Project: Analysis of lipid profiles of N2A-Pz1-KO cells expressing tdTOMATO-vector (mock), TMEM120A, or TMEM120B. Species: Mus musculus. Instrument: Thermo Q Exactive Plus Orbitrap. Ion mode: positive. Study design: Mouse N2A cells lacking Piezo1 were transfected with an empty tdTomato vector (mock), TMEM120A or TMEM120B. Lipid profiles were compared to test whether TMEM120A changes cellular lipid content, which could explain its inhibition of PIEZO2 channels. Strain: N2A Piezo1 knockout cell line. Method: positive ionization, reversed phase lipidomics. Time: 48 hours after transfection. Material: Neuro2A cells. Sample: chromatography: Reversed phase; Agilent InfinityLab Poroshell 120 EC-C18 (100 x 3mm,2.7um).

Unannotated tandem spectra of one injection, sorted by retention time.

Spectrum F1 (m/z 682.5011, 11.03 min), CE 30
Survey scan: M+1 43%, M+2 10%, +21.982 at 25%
mz,intensity
60.0815,2
71.8813,5
71.8859,6
86.0969,8
97.0384,3
104.1070,2
124.9998,2
127.9267,1
139.1260,2
184.0488,2
184.0730,100
225.0446,1
516.4236,1
650.4760,11

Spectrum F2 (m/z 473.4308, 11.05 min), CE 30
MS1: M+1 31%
mz,intensity
88.1125,100
97.0326,1
97.0390,2

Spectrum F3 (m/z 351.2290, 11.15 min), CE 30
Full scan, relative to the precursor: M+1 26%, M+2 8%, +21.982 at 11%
mz,intensity
60.0427,11
67.0597,12
97.0355,15
101.0600,25
117.0764,11
181.8216,9
199.9041,12
351.2282,100

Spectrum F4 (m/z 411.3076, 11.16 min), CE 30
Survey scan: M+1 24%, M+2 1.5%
mz,intensity
63.0401,1
67.0551,1
97.0365,2
116.0337,1
221.2425,1
228.7434,1
296.7486,1
305.8580,1
327.0788,1
369.1265,1
411.3073,100

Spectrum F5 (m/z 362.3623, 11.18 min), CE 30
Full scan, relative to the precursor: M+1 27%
mz,intensity
57.0707,7
83.0372,3
97.0388,13
123.8913,3
129.0181,100
130.0216,34
157.0133,6
158.0156,4
167.0152,4
185.0806,49
186.0840,41
201.0473,4

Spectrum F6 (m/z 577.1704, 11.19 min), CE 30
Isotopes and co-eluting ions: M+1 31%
mz,intensity
71.9013,1
71.9057,3
97.0375,1
132.0806,3
174.1275,100
230.9292,1

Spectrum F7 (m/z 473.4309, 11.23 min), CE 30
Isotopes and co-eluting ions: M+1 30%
mz,intensity
71.5764,3
88.1125,100
97.0364,2

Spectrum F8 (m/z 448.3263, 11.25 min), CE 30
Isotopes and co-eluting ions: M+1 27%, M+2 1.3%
mz,intensity
88.1126,100
97.0350,2
113.0595,1

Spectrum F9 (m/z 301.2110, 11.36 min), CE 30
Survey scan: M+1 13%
mz,intensity
57.0706,2
97.0373,2
173.1331,1
269.0636,2
301.2107,100

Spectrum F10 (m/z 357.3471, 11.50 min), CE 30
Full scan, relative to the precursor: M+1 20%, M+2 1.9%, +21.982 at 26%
mz,intensity
57.0707,1
62.0608,100
69.0705,1
71.0862,1
101.0602,1
111.0443,2
129.0552,1
357.3492,11

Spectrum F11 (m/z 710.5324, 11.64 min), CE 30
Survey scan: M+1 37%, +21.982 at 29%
mz,intensity
60.0815,2
86.0968,5
97.0376,4
104.1074,1
124.9998,3
184.0731,100
186.7847,1
240.0596,1
341.0578,1
350.0628,1
474.8768,1
493.1337,1
558.7770,1
678.5052,12

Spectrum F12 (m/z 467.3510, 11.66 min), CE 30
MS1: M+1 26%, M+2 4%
mz,intensity
51.9256,1
51.9282,5
71.9535,4
97.0339,1
97.0396,1
193.1128,1
202.0869,1
240.2685,2
241.2717,3
313.0422,1
327.2278,1
449.3385,2
449.4175,2
467.3510,100

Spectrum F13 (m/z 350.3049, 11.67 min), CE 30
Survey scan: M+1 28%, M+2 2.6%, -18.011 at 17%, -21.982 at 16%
mz,intensity
57.0707,56
74.0969,93
85.1016,50
97.0371,88
108.1035,46
128.8874,44
208.8593,42
215.9442,52
350.3030,100

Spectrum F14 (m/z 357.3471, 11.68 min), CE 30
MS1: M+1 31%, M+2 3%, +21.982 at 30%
mz,intensity
57.0707,3
62.0608,100
69.0707,3
83.0859,3
87.0447,2
88.1126,1
97.0375,4
111.1173,2
115.0394,6
161.0959,3
162.0988,3
177.0903,2
250.1884,5
357.3484,11

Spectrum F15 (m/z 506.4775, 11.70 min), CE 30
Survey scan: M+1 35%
mz,intensity
88.1126,100
97.0377,8
101.0408,2
219.0836,3
250.9530,2
372.0066,2
411.3040,2

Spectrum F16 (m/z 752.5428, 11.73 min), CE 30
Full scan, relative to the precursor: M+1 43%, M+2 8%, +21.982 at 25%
mz,intensity
86.0971,7
88.1123,2
97.0391,3
104.1073,1
124.9996,2
148.9287,1
180.0485,1
184.0730,100
298.1215,1
457.2496,2
692.4808,2
720.5120,14

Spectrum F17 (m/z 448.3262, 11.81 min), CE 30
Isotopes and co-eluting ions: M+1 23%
mz,intensity
88.1126,100
97.0362,2
113.0599,2

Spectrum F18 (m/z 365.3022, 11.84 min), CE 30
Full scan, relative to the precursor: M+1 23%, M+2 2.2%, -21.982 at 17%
mz,intensity
69.0706,2
85.1016,2
97.0358,4
101.0596,2
235.9095,1
365.3021,100

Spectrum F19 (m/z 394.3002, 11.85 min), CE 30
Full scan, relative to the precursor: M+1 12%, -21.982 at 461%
mz,intensity
71.0860,1
88.1125,3
97.0330,1
97.0386,2
109.8626,1
149.0228,2
150.0264,3
151.0285,3
189.9143,1
195.1221,2
282.1760,1
301.7828,1
343.2122,1
394.3002,100

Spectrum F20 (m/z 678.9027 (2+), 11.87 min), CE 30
mz,intensity
126.0550,27
138.0548,26
144.0653,20
167.0337,11
168.0651,7
184.0729,12
186.0758,29
204.0864,36
252.2679,8
264.2680,100
265.2719,11
274.0913,25
282.2781,11
520.5079,19

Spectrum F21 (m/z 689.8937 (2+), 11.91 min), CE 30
mz,intensity
186.0757,4
204.0865,6
264.2681,100
265.2719,10
314.0839,25
347.0954,9
365.1055,9
550.1735,24
568.1843,67
569.1854,5
859.2828,10
866.5859,4
1069.6577,5
1087.6766,8

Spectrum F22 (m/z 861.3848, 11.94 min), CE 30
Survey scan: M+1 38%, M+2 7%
mz,intensity
88.1126,100
97.0391,2
184.0726,2
326.9461,1
451.0512,1
548.3191,1
717.6267,2
857.8474,2

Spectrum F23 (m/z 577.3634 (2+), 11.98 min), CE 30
mz,intensity
121.0285,18
167.0336,19
179.0338,7
197.0442,12
252.2676,10
264.2680,100
265.2720,14
274.0916,30
282.2796,12
502.4978,9
520.5082,26
521.5098,8
844.6068,9
845.6179,7

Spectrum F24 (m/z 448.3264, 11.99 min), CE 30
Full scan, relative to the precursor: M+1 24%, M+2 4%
mz,intensity
88.1125,100
97.0374,6
98.9848,1
113.0599,2

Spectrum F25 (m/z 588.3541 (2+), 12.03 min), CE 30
mz,intensity
82.0658,3
264.2682,100
265.2726,12
282.2792,4
314.0845,20
347.0940,16
365.1046,34
366.1063,3
502.4949,4
520.5053,4
579.3472,7
638.1873,7
656.2001,27
657.2058,3

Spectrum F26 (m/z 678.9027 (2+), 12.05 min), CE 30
mz,intensity
121.0286,10
126.0549,31
138.0548,21
144.0654,23
186.0758,29
204.0863,40
252.2683,10
264.2680,100
265.2711,11
274.0915,28
282.2783,11
520.5079,25
682.5596,10
844.6133,9

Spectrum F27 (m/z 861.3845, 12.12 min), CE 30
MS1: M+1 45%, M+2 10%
mz,intensity
71.8813,9
88.1126,100
97.0357,4
117.8543,2
184.0730,2
187.0651,1
347.1977,2
353.1494,2
564.5112,2

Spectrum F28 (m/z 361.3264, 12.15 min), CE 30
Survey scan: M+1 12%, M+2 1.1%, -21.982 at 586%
mz,intensity
57.0707,3
68.9977,1
111.0078,3
129.0182,100
139.0023,4
157.0131,7
163.0750,1
164.0783,1
185.0805,63
259.1536,4
361.3262,52

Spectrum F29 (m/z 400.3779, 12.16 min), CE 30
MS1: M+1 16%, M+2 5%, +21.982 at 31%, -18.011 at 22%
mz,intensity
57.0706,3
62.0243,5
69.0705,13
71.0862,3
85.1019,1
88.1124,2
97.0377,1
314.3045,100
382.3668,2

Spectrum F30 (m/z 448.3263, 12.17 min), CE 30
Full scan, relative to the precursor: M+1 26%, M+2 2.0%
mz,intensity
88.1125,100
97.0356,3
98.9845,1
113.0597,2

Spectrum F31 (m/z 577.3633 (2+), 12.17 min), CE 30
mz,intensity
97.0386,14
121.0285,15
167.0340,18
179.0338,10
197.0440,10
252.2672,10
264.2680,100
265.2717,15
274.0908,33
282.2779,8
502.4982,6
520.5062,20
521.5113,8
844.6112,7

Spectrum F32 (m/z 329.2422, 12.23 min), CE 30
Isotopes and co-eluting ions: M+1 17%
mz,intensity
97.0362,2
98.9845,13
123.1169,1
129.0180,1
174.9920,2
187.1113,1
260.2313,1
329.2421,100

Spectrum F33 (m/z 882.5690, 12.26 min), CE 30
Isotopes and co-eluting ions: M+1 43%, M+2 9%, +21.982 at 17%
mz,intensity
86.0969,8
104.1073,1
124.9999,4
184.0731,100
222.0887,6
282.1102,1
354.1310,1

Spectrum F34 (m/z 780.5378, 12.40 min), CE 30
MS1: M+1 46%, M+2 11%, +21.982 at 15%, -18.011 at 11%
mz,intensity
58.0659,3
59.0737,4
60.0817,2
72.0179,2
86.0969,10
104.1071,1
124.9999,5
184.0730,100
222.0887,6
354.1302,2
522.3159,1
550.3464,1
650.4369,2

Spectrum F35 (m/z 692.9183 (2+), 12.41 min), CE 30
mz,intensity
121.0283,10
126.0549,32
138.0548,25
144.0654,23
167.0337,11
186.0757,29
204.0863,38
264.2681,100
265.2718,10
274.0915,23
282.2788,10
548.5382,24
710.5904,10
872.6465,9

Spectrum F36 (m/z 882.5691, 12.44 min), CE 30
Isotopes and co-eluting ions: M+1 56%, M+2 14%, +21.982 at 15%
mz,intensity
86.0969,10
124.9997,4
184.0730,100
222.0887,7
282.1090,2
283.0184,7
284.0224,1
354.1313,2
452.2040,2
622.4888,2

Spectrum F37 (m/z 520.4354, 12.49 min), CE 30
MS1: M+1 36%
mz,intensity
60.0816,3
88.1124,4
97.0393,2
102.1280,100

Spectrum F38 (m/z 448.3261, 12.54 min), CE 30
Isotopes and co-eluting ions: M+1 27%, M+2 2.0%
mz,intensity
88.1126,100
97.0369,4
98.9843,2
113.0599,2

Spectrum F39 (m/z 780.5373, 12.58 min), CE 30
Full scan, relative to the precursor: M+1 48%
mz,intensity
58.0658,3
59.0737,4
60.0815,2
86.0969,9
124.9998,4
184.0731,100
222.0886,6
282.1089,1
341.1226,2
354.1313,2
550.3486,2

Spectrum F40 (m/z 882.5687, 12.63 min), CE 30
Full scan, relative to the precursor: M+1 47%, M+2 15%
mz,intensity
86.0970,9
97.0377,3
104.1074,1
124.9999,4
184.0730,100
222.0884,6
224.1042,1
240.0988,1
282.1089,2
283.0179,1
286.9910,1
354.1319,2

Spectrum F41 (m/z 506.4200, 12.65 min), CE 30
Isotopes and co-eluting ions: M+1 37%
mz,intensity
74.0971,1
88.1126,100
97.0388,2

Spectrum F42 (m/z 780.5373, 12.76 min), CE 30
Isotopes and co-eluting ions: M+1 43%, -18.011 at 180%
mz,intensity
58.0659,2
59.0737,4
60.0816,2
86.0969,9
97.0350,1
104.1076,1
124.9997,5
184.0731,100
222.0887,6
354.1306,1
396.1772,1
550.3495,5
608.3917,1

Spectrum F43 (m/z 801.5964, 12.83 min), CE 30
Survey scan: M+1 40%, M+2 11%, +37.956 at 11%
mz,intensity
58.0659,3
59.0737,4
60.0815,2
86.0969,9
97.0385,2
124.9998,4
184.0731,100
219.1739,59
222.0887,7
282.1085,2
339.2885,5
354.1294,2
365.3044,4
536.3350,3

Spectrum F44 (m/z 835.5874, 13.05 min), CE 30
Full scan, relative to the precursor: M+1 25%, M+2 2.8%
mz,intensity
58.0658,2
59.0737,2
60.0816,2
86.0969,8
104.1073,1
124.9997,4
184.0730,100
185.0766,13
207.9973,2
222.0890,3
577.3655,2
677.4532,1

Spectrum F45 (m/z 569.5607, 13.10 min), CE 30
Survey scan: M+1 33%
mz,intensity
70.0655,3
88.0395,2
88.0761,7
97.0348,2
97.0406,1
102.0917,5
256.2628,100
274.2736,3
312.2973,1
340.3201,25
368.3506,1
369.3538,2
569.5599,70

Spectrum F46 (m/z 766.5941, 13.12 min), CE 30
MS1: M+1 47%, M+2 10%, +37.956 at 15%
mz,intensity
60.0815,2
86.0969,8
97.0364,2
104.1073,1
124.9997,4
184.0730,100
238.0839,1
577.5168,1
766.5956,4

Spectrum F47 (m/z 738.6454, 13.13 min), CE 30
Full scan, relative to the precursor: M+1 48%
mz,intensity
60.0815,2
86.0969,8
104.1072,1
124.9998,4
184.0730,100
597.4857,2
738.6442,1

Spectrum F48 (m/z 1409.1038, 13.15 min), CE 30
mz,intensity
104.1073,1
124.9998,4
184.0731,100
198.0892,1
703.5742,7
706.5371,11
889.6011,3
1409.1040,9

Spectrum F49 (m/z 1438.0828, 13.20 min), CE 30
mz,intensity
104.1072,1
124.9997,5
184.0730,100
198.0887,2
706.5366,13
732.5519,14
1438.0825,17

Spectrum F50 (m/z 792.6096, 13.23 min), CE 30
mz,intensity
57.0707,3
71.0861,2
81.0704,3
83.0860,3
86.0969,9
95.0859,4
97.1015,2
109.1014,2
124.9998,3
184.0730,100
605.5495,3
606.5518,4
607.5556,25
792.6100,5

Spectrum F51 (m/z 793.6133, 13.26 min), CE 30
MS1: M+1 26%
mz,intensity
57.0707,1
60.0815,2
86.0969,9
87.1002,1
95.0859,1
97.0382,1
104.1072,1
124.9998,4
184.0730,100
185.0766,14
606.5538,3
607.5571,2
608.5592,7
793.6110,5

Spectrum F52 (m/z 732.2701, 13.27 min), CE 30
mz,intensity
60.0815,2
86.0969,10
124.9998,4
184.0730,100

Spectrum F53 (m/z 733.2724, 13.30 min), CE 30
mz,intensity
60.0815,2
86.0969,8
124.9998,4
184.0730,100
185.0766,15
733.2740,2

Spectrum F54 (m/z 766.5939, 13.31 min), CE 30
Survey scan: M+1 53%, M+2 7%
mz,intensity
60.0815,2
86.0969,9
104.1073,2
124.9999,3
184.0731,100
264.2673,1
766.5931,5

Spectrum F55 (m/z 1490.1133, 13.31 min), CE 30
mz,intensity
104.1072,1
124.9998,5
184.0730,100
198.0886,1
732.5521,15
758.5677,15
1198.7955,2
1490.1151,19

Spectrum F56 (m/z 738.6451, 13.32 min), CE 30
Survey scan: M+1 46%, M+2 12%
mz,intensity
60.0815,2
86.0969,9
97.0379,1
104.1074,1
124.9998,3
184.0730,100
597.4874,3

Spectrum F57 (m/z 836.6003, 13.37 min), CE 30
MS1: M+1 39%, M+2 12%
mz,intensity
58.0658,2
59.0737,2
60.0815,2
81.0702,1
86.0969,9
104.1075,1
124.9998,4
184.0730,100
185.0768,2
207.9973,1
222.0888,4
550.3494,1
578.3801,2
651.5335,11

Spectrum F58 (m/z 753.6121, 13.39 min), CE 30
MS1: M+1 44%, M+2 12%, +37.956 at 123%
mz,intensity
60.0815,2
86.0969,8
124.9998,3
184.0730,100
753.6121,5

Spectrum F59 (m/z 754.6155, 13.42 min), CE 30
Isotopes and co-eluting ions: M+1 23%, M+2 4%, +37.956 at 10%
mz,intensity
60.0815,2
86.0969,11
87.1001,1
124.9998,4
146.9816,7
184.0731,100
185.0766,14
549.4871,1
571.4688,5
695.4622,3
754.6134,4

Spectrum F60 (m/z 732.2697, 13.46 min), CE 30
mz,intensity
57.0706,1
60.0816,2
62.0244,2
86.0969,8
124.9999,4
184.0731,100
286.2735,4
732.2701,4

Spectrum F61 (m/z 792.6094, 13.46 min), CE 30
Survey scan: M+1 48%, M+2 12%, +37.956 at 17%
mz,intensity
57.0706,1
60.0815,2
81.0705,1
86.0969,8
95.0860,1
97.0352,1
104.1073,1
124.9998,4
184.0730,100
605.5464,1
606.5508,2
607.5560,9
792.6073,5

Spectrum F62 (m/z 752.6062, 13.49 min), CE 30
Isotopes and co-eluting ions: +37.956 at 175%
mz,intensity
60.0815,2
86.0969,9
124.9998,4
184.0730,100
752.6065,4

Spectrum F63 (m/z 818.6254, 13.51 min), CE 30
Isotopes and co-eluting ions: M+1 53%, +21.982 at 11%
mz,intensity
57.0708,1
60.0816,2
69.0705,1
81.0705,2
83.0860,1
86.0969,9
95.0859,2
97.1017,1
104.1073,2
124.9998,4
184.0731,100
633.5778,12
818.6266,5

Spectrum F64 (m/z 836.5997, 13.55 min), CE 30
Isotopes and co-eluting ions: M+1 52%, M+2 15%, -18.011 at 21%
mz,intensity
58.0659,3
59.0737,4
60.0816,2
86.0969,8
124.9998,3
184.0731,100
185.0763,2
222.0884,5
282.1096,1
341.1227,1
354.1307,2
578.3797,2
651.5339,2
678.4709,1

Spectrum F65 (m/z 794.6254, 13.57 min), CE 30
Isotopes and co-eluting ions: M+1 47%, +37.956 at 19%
mz,intensity
60.0815,2
86.0969,8
104.1073,1
124.9998,4
184.0730,100
794.6255,5

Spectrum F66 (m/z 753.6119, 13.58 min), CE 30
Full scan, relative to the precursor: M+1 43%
mz,intensity
60.0815,2
86.0969,9
97.0359,2
124.9999,4
184.0730,100
753.6110,5

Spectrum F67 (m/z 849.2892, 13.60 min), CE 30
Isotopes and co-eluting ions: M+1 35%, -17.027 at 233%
mz,intensity
62.0244,29
69.0704,3
71.0863,8
74.0243,5
83.0861,3
85.1016,6
97.0363,6
104.0710,3
118.0863,2
184.0731,5
286.2736,51
608.0106,3
832.2621,100
832.4053,2

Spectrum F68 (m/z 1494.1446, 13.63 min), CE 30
mz,intensity
104.1073,1
124.9997,5
184.0730,100
198.0885,2
734.5676,14
760.5831,14
1494.1443,19

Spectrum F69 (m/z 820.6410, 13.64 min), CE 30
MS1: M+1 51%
mz,intensity
60.0815,2
86.0969,9
104.1074,1
124.9999,4
184.0731,100
635.5864,1
820.6404,5

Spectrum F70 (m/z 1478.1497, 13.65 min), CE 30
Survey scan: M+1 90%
mz,intensity
104.1073,1
124.9998,5
184.0730,100
198.0887,2
718.5731,16
734.5699,1
744.5888,2
760.5833,9
1478.1494,15

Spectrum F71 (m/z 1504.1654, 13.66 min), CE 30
mz,intensity
104.1073,1
124.9998,5
184.0731,100
185.0767,1
198.0886,1
744.5890,16
760.5834,9
1504.1654,16

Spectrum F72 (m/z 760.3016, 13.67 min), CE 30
mz,intensity
60.0815,2
86.0969,9
124.9998,4
184.0730,100
314.3053,1
760.2999,2

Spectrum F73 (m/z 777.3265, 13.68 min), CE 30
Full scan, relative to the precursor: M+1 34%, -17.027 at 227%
mz,intensity
57.0707,12
62.0244,22
69.0705,2
71.0862,8
74.0243,5
83.0861,2
85.1017,5
97.0344,1
97.1010,1
104.0710,3
118.0862,2
314.3047,57
508.0193,4
760.3000,100

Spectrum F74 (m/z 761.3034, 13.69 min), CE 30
mz,intensity
60.0815,2
62.0243,1
86.0969,7
87.1003,1
124.9998,4
184.0730,100
185.0766,13
315.3081,2
761.3043,4

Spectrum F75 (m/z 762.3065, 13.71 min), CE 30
mz,intensity
57.0706,2
60.0816,2
62.0244,3
71.0860,1
86.0969,10
87.1001,2
124.9997,4
184.0730,100
185.0766,25
186.0774,10
315.3082,2
316.3115,2
762.3058,8

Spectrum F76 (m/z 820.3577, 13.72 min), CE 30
mz,intensity
60.0816,2
86.0969,8
104.1073,1
124.9999,3
184.0731,100
314.3049,1
760.3006,2

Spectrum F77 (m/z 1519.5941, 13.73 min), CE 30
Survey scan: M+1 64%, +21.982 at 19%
mz,intensity
124.9997,5
184.0730,100
198.0885,2
314.3044,25
508.0183,2
734.5674,1
760.1911,2
760.2998,96
760.5821,23
774.5967,1

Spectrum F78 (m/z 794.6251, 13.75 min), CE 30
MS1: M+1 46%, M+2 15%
mz,intensity
60.0815,2
86.0969,8
104.1075,1
124.9998,4
184.0730,100
794.6231,4

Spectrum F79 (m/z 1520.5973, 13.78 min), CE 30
mz,intensity
124.9997,5
184.0729,100
185.0763,2
198.0885,2
314.3044,7
315.3079,4
734.5676,1
760.3000,21
760.5829,24
761.3029,21
761.5858,5
774.5991,1
786.5986,1

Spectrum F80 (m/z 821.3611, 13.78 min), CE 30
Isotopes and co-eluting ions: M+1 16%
mz,intensity
60.0815,2
86.0969,7
97.0338,1
104.1073,1
124.9998,4
184.0731,100
185.0767,12
761.3051,2

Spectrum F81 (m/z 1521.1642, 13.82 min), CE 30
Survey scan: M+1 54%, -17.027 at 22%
mz,intensity
124.9998,5
184.0730,100
185.0764,6
198.0886,2
314.3045,6
315.3079,3
760.3002,17
760.5831,15
761.3033,21
761.5865,14
762.3054,3
1521.1638,19

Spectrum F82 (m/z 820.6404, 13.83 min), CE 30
mz,intensity
60.0814,2
61.0403,1
86.0969,8
97.0372,2
104.1072,1
124.9998,3
184.0730,100
314.3044,1
760.3024,3
820.6393,6

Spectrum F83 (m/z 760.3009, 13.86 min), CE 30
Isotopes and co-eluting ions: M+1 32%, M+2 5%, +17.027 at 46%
mz,intensity
57.0707,6
60.0815,2
62.0244,9
71.0862,4
74.0242,3
85.1016,2
86.0969,7
97.0391,2
104.0706,1
124.9997,4
184.0730,100
314.3045,26
508.0206,1
760.2999,49

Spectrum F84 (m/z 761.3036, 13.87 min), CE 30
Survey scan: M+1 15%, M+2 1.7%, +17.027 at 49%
mz,intensity
57.0707,7
60.0815,2
62.0244,18
71.0862,4
74.0243,3
85.1018,2
86.0970,8
97.0380,3
124.9999,5
184.0731,100
185.0766,14
314.3047,9
315.3080,21
761.3037,32

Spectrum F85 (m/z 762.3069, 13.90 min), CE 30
mz,intensity
57.0707,5
60.0813,2
62.0244,10
71.0861,3
86.0969,8
97.0384,3
124.9999,4
184.0731,100
185.0767,24
186.0772,10
314.3045,2
315.3081,9
316.3116,9
762.3068,28

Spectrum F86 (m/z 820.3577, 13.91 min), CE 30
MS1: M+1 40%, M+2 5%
mz,intensity
60.0816,2
61.0404,2
86.0969,7
97.0373,2
104.1072,1
124.9998,4
184.0731,100
314.3044,1
760.2993,3

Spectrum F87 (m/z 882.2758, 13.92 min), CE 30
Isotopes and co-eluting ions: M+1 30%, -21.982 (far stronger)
mz,intensity
97.0344,44
97.0410,15
100.9912,8
201.8223,20
390.4017,11
404.4868,10
605.5519,14
634.6512,10
651.9969,11
882.2794,100

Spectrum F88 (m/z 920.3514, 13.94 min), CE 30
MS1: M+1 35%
mz,intensity
71.0860,6
97.0391,3
99.8704,3
104.0713,3
113.1494,3
142.8998,3
160.9227,3
184.0742,4
190.8078,3
314.3048,44
735.6269,7
860.2921,100
887.0076,4

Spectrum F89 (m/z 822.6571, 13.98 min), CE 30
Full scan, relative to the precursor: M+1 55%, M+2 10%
mz,intensity
60.0815,2
86.0969,7
104.1073,2
124.9998,3
184.0731,100
822.6569,6

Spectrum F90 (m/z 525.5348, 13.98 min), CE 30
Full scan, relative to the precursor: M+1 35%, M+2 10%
mz,intensity
57.0706,2
62.0608,3
212.2367,3
230.2474,100
525.5344,11

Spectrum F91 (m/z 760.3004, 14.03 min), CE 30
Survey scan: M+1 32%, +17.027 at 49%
mz,intensity
57.0707,7
60.0815,2
62.0244,12
69.0702,1
71.0862,4
74.0243,3
85.1016,2
86.0968,8
104.0709,1
124.9998,4
184.0730,100
314.3045,16
760.2999,26
